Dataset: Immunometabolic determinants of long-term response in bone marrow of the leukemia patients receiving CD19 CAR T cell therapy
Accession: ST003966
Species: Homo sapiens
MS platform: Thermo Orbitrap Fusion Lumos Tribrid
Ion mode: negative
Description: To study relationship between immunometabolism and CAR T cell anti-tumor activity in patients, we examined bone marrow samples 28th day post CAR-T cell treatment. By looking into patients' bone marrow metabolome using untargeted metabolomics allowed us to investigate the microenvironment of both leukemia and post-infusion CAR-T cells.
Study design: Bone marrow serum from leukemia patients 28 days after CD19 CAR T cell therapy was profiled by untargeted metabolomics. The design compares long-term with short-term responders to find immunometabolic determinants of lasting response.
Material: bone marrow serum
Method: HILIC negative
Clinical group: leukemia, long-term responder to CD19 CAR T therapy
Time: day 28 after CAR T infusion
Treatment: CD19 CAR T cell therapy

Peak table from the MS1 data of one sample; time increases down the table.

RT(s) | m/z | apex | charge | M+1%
825 | 314.874 | 1.2e5 | - | -
829 | 235.954 | 8.2e4 | - | -
831 | 316.927 | 1.4e5 | 1 | 21
833 | 73.029 | 8.9e5 | - | -
837 | 398.931 | 9.8e4 | - | -
837 | 93.009 | 7.5e4 | - | -
838 | 316.982 | 8.2e4 | - | -
853 | 113.994 | 8.9e4 | - | -
863 | 113.994 | 1.4e5 | - | -
873 | 113.994 | 1.9e5 | - | -
874 | 119.035 | 2.5e5 | - | -
878 | 113.994 | 2.3e5 | - | -
879 | 256.236 | 5.3e5 | - | -
888 | 113.994 | 2.7e5 | - | -
889 | 182.989 | 2.4e5 | - | -
889 | 144.045 | 5.5e5 | - | -
891 | 73.029 | 8.9e5 | - | -
894 | 233.155 | 1.7e5 | - | -
895 | 73.030 | 8.6e5 | - | -
896 | 297.153 | 8.1e5 | - | -
896 | 155.002 | 8.0e5 | - | -
896 | 179.038 | 3.8e5 | - | -
896 | 248.973 | 8.6e4 | - | -
897 | 339.200 | 8.7e5 | - | -
897 | 158.939 | 8.1e5 | - | -
897 | 121.029 | 6.7e5 | - | -
897 | 236.105 | 6.4e5 | - | -
897 | 242.176 | 4.5e5 | - | -
897 | 129.019 | 2.1e5 | - | -
899 | 119.017 | 1.1e6 | - | -
899 | 129.056 | 2.6e5 | - | -
